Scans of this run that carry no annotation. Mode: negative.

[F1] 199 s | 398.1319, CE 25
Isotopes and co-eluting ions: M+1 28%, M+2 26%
99.9247	7
115.9195	4
116.9274	2
118.8988	48
134.8935	2
135.9016	6
150.8881	2
193.9258	2
362.1555	31
398.1319	100

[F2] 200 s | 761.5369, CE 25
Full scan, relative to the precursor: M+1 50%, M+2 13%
255.2327	60
281.2484	79
282.2512	4
693.5491	100

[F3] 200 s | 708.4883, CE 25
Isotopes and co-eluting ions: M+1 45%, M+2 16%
99.9248	2
102.9921	1
110.9417	1
116.9274	1
177.1166	1
177.1333	1
327.3238	1
379.1591	4
429.1745	3
670.8550	1
708.4883	100

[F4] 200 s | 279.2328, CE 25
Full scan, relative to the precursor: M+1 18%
279.1608	1
279.2327	100

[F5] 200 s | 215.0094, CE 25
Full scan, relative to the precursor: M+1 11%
214.9611	1
214.9702	1
215.0092	100
215.0586	1
215.1277	1

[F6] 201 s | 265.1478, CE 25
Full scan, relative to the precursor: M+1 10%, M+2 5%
96.9590	7
265.1477	100

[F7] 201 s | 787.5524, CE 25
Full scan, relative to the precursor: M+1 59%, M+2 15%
281.2485	100
282.2521	5
719.5652	57

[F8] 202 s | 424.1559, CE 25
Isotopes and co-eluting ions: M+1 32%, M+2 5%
99.9247	78
100.9323	11
115.9197	88
116.9276	17
144.9225	33
379.1579	100
380.1751	5

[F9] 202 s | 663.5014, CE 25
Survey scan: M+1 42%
255.2310	4
279.2329	100
281.2479	9
301.2381	6
549.2746	11

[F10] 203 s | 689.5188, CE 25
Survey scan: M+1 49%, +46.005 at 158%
180.7834	5
227.0102	12
279.2329	100
280.2354	7
301.2290	8
562.4202	4
684.1618	4

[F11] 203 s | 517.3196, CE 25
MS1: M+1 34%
112.9841	7
113.0231	20
201.0573	7
255.2324	30
256.2373	7
397.2769	16
427.2885	23
457.2975	25
517.3183	100

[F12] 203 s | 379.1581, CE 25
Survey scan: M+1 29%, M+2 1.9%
99.9247	19
100.9325	4
115.9196	10
116.9275	27
174.9551	5
317.1583	2
335.1681	3
361.1477	2
367.1570	2
375.1266	4
379.1580	100

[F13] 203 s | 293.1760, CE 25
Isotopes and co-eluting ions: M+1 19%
193.1589	6
220.1466	15
221.1542	71
236.1050	100
293.1783	90

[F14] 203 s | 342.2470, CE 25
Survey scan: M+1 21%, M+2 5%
75.0076	47
86.8629	36
99.9245	50
226.8214	68
226.8461	70
301.2173	100
342.2479	64

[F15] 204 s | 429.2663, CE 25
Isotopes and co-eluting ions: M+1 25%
99.0078	17
99.9248	66
115.9197	100
116.9275	37
144.9063	13
255.2327	23
301.2134	25
371.1545	24
425.1449	18

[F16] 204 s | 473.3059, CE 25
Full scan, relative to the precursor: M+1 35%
79.0470	2
97.9984	2
210.1207	2
473.3043	100

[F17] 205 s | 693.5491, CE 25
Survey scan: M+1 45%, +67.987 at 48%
255.2328	76
281.2484	100
282.2513	5
693.5488	56

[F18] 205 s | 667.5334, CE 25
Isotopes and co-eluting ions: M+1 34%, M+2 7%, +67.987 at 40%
255.2327	100
667.5338	34

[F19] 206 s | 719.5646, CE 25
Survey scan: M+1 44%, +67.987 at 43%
255.2329	8
281.2484	100
282.2518	4
307.2633	11
719.5652	34

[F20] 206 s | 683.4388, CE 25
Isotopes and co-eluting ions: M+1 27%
99.9247	15
110.9562	7
112.9846	7
115.9193	9
117.9277	8
255.2330	100
301.2183	21
379.1583	36
380.1604	50
403.1593	23
404.1593	35
536.5400	9

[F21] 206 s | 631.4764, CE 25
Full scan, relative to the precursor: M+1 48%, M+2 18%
92.1742	53
115.1692	50
227.6337	73
227.6552	100
259.5947	46
301.2231	78
495.3269	60
564.2627	85

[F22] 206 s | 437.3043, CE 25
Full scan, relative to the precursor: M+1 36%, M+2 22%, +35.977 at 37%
78.9581	4
152.9954	13
158.8920	8
181.0498	4
217.2026	4
238.0436	4
255.2333	25
279.2319	6
301.2254	6
369.2670	5
379.1607	11
437.3062	100

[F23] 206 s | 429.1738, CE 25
78.9010	7
99.0077	10
99.9247	69
115.9197	100
116.9276	41
149.1262	8
172.9549	12
227.0933	26
255.2339	18
301.2165	16
371.1538	15
411.1587	10
425.1410	12
429.1743	79

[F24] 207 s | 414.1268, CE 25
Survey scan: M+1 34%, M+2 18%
80.0142	20
99.9246	40
110.9441	26
134.8943	30
370.1471	38
379.1591	100
414.1295	24

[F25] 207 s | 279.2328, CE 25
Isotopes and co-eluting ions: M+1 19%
279.1604	1
279.2327	100

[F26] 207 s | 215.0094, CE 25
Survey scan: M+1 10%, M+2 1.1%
214.9598	1
215.0092	100
215.1273	1

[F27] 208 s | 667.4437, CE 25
255.2327	100
301.2312	4

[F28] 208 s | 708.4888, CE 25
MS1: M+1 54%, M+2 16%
99.9245	10
115.9196	10
116.9274	9
226.9056	4
226.9282	2
297.7913	2
301.2122	3
379.1579	49
425.1472	2
429.1737	26
708.4878	100

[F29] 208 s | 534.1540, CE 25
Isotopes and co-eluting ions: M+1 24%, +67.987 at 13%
112.9844	7
167.8845	6
171.8491	7
187.9402	8
284.0057	7
301.2272	9
309.2775	10
324.0686	9
422.1762	17
453.1624	10
466.1664	43
466.3288	100

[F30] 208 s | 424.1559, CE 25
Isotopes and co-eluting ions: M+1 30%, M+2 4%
99.9247	83
100.9323	8
115.9196	84
116.9273	17
144.9224	34
379.1578	100

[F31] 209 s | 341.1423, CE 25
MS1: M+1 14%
75.0074	6
99.9246	9
110.9397	2
115.9198	8
116.9275	30
281.0905	2
297.1523	4
297.2424	5
301.2120	4
301.2448	2
301.8104	2
311.1293	2
329.1436	4
341.1422	100

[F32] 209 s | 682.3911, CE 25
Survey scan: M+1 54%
99.9249	20
115.9199	14
116.9276	14
174.9564	6
245.9944	5
247.1364	5
255.2312	11
301.2039	6
301.2372	5
379.1583	100
393.1367	6
394.8118	5
403.1571	60
472.7704	6
478.9453	6

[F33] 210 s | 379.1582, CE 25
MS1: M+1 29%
99.9247	17
100.9325	3
115.9196	9
116.9275	26
174.9553	5
317.1570	1
335.1689	3
361.1468	2
367.1579	1
375.1269	4
379.1579	100

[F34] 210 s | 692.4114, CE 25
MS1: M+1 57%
99.9247	31
115.9196	19
116.9273	5
227.1853	8
227.2074	6
255.2315	10
281.2495	10
301.2218	8
329.2464	5
362.1555	41
395.1534	35
408.1422	7
412.1711	37
426.1508	14
578.2777	14
591.5073	5
646.6083	7
692.4141	100

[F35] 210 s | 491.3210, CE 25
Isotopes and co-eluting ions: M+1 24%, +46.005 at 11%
110.9436	16
162.8922	22
168.0559	20
210.9486	43
228.9603	35
283.2650	73
297.2794	100
301.2172	32
378.6698	18
445.1855	20
463.1917	67

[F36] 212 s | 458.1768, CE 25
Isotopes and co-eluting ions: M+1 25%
76.0881	28
99.9245	66
112.8915	27
115.9194	41
150.1286	30
160.0166	29
168.0520	31
177.9025	95
187.0569	30
301.2198	68
426.1259	100
443.2040	31
453.8595	30

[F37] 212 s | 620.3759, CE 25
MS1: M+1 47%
183.9783	25
229.7796	43
341.1422	97
379.1597	100
499.1522	29

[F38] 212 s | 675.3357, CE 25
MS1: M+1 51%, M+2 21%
100.9331	12
104.0285	10
115.9195	100
158.9747	84
174.9556	18
301.2209	30

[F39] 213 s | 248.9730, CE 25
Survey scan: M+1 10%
112.9845	9
180.9115	1
248.9728	100

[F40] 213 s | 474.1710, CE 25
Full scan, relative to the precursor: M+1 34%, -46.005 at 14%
81.9727	9
99.9248	84
100.9321	12
113.8584	8
115.9195	100
116.9274	15
118.8984	11
144.9229	29
199.7662	9
217.1067	9
228.0459	13
228.0680	14
269.7951	10
301.2168	13
316.3848	9
358.6665	10
429.1755	41

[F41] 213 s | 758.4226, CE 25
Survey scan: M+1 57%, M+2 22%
99.9249	30
115.9196	36
116.9277	12
227.9275	8
239.0019	5
301.2083	5
411.1655	11
425.1447	8
429.1742	100
429.2412	6
443.1555	4

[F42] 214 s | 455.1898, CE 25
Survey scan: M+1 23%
99.9248	100
102.9100	6
115.9198	53
116.9274	46
139.1245	8
172.9548	8
423.1226	71
451.1592	19
455.1898	79

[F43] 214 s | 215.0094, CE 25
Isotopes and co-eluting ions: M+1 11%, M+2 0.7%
214.9600	1
215.0092	100
215.1276	1

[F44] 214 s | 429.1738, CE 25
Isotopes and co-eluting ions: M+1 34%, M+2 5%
99.9247	83
100.9323	9
115.9197	99
116.9275	40
164.0712	5
220.9906	5
239.0013	9
411.1635	16
425.1432	13
429.1737	100

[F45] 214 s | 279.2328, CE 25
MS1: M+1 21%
279.1601	1
279.2325	100

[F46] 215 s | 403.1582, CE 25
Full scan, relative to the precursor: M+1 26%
97.9301	5
99.9246	85
100.9325	6
112.9853	5
114.9331	7
115.9197	54
116.9274	54
123.0832	4
164.0714	13
198.9223	11
233.9978	4
235.0055	6
253.0178	13
286.9095	5
292.8246	5
385.1461	7
399.1270	11
403.1572	100

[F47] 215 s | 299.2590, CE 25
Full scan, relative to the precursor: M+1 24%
187.9415	6
239.0399	10
299.2587	100

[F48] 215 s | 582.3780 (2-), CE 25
77.8701	8
102.9699	8
114.6277	10
118.7095	8
124.6940	9
174.9553	12
242.9424	18
297.2786	47
522.3566	100

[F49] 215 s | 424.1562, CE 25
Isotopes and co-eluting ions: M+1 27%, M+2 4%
99.9247	94
100.9328	11
115.9196	87
116.9276	17
118.8988	13
144.9223	32
174.0437	6
301.2292	8
330.9395	5
379.1581	100

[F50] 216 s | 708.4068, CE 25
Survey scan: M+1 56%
99.9248	23
115.9198	22
116.9275	17
226.9807	6
379.1579	100
405.1767	5
411.1593	5
429.1730	52

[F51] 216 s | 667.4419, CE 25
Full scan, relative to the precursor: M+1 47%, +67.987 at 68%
115.9198	39
158.9744	37
167.8981	8
197.2382	9
207.1378	10
226.7590	21
255.2329	100
272.1819	8
301.2375	17
346.8985	10
363.0127	8

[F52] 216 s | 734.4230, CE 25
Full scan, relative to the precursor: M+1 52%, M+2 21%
99.9248	34
115.9191	29
116.9274	30
168.0570	5
228.7876	9
301.2141	8
374.2710	5
379.1586	27
405.1735	100
411.1619	10
429.1743	65
455.1916	11

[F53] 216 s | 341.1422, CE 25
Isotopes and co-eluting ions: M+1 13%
75.0077	22
99.9247	6
115.9196	11
116.9277	34
158.9753	6
222.8407	10
227.0160	10
227.0404	11
236.1187	6
283.2653	7
297.1497	6
297.2434	11
301.2311	5
341.1422	100

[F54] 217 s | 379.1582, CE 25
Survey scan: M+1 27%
99.9247	18
100.9322	2
115.9196	9
116.9275	26
174.9552	12
242.9436	2
317.1567	2
335.1690	3
361.1478	2
367.1575	2
375.1263	4
379.1579	100

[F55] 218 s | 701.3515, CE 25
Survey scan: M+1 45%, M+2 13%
100.9325	6
110.9381	6
115.9196	92
158.9744	100
241.8601	7
301.2144	14
472.8646	7
483.8835	6
554.7419	7

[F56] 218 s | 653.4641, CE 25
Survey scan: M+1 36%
108.9500	29
144.9061	30
255.2332	100
266.9070	31
272.9929	26
280.3269	27
319.7639	30
370.9887	28
501.3690	37

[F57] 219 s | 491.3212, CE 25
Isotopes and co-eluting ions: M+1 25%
79.9594	6
100.0031	7
110.9388	10
140.1029	7
143.1205	7
144.0246	7
210.9491	9
283.2637	14
297.2782	17
301.2132	22
302.8355	8
335.9095	8
491.3199	100

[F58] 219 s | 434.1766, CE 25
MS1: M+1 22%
227.8876	100
227.9086	77
301.2350	85
372.1783	63
404.1689	61

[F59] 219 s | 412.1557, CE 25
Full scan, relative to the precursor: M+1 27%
99.9247	85
115.9196	65
116.9272	21
121.9013	22
139.9790	18
144.9225	37
301.2092	51
301.2433	22
367.1577	100

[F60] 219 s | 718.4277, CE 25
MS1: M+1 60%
99.9248	39
115.9195	24
301.2354	31
324.1742	20
340.8853	23
388.1710	26
718.4240	100

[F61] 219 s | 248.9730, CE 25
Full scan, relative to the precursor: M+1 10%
112.9846	8
180.9116	1
248.9729	100

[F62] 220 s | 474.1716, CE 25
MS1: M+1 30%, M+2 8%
99.0478	15
99.9249	62
110.9474	14
115.9198	100
116.9275	29
118.8988	25
144.9227	28
301.2066	20
406.1754	20
429.1748	42

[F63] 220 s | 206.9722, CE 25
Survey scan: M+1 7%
118.9921	12
121.0286	4
162.9820	100
163.1119	5
206.9725	46

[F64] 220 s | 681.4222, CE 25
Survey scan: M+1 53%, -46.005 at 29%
112.9852	16
214.1844	14
228.0045	14
255.2324	100
269.2489	51
274.9292	16
301.2245	43
476.1734	16
573.3090	17

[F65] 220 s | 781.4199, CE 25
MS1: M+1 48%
115.9197	100
117.1253	15
122.9895	15
158.9741	89
185.1327	18
220.8125	18
301.2086	31
301.2442	24

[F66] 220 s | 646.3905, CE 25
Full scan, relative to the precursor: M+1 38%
110.7555	95
112.1662	95
118.2893	83
268.8024	89
492.8430	100

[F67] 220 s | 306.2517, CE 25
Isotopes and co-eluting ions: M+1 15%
102.9554	6
110.9357	6
110.9452	6
150.9570	5
175.9589	7
231.2390	7
298.2321	7
301.2167	7
306.2513	100

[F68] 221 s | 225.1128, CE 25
158.8676	13
181.1226	25
181.1595	18
207.1021	18
225.1131	100

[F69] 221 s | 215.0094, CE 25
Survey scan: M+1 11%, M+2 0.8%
214.9602	1
215.0091	100
215.0480	1
215.0575	1
215.1277	1

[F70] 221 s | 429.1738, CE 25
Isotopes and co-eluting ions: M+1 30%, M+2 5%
99.9247	80
100.9323	10
115.9196	100
116.9274	43
142.9431	6
164.0704	8
165.0738	5
220.9911	5
239.0007	6
411.1650	12
425.1401	13
429.1732	92

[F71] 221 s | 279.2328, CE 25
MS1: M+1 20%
279.1616	1
279.2325	100

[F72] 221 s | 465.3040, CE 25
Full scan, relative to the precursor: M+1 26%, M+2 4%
96.9592	3
174.9551	1
227.1697	1
227.1918	1
301.2169	1
465.3041	100

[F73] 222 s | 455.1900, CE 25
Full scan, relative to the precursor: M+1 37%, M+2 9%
87.9209	9
99.9246	100
115.9195	52
116.9274	46
226.7443	17
301.2242	21
320.2322	8
397.1676	10
423.1221	23
451.1569	23
452.9849	10
455.1885	94

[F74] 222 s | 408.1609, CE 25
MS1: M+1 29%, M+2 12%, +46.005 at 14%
94.0028	31
99.9245	100
100.9247	49
101.9228	54
115.9192	74
116.9274	63
168.0497	30
274.0817	27
364.1712	73
382.1807	79
404.1517	28

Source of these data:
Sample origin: Mus musculus
Instrument: Thermo Q Exactive Plus Orbitrap
Preparation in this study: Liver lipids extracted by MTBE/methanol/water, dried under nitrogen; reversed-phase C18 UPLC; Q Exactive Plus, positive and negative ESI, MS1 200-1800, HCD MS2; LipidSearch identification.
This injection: treatment: 24 h fasting then N-acetylcysteine; material: liver; method: negative mode, reversed phase C18; genotype: wild type; time: 3 h NAC
Project: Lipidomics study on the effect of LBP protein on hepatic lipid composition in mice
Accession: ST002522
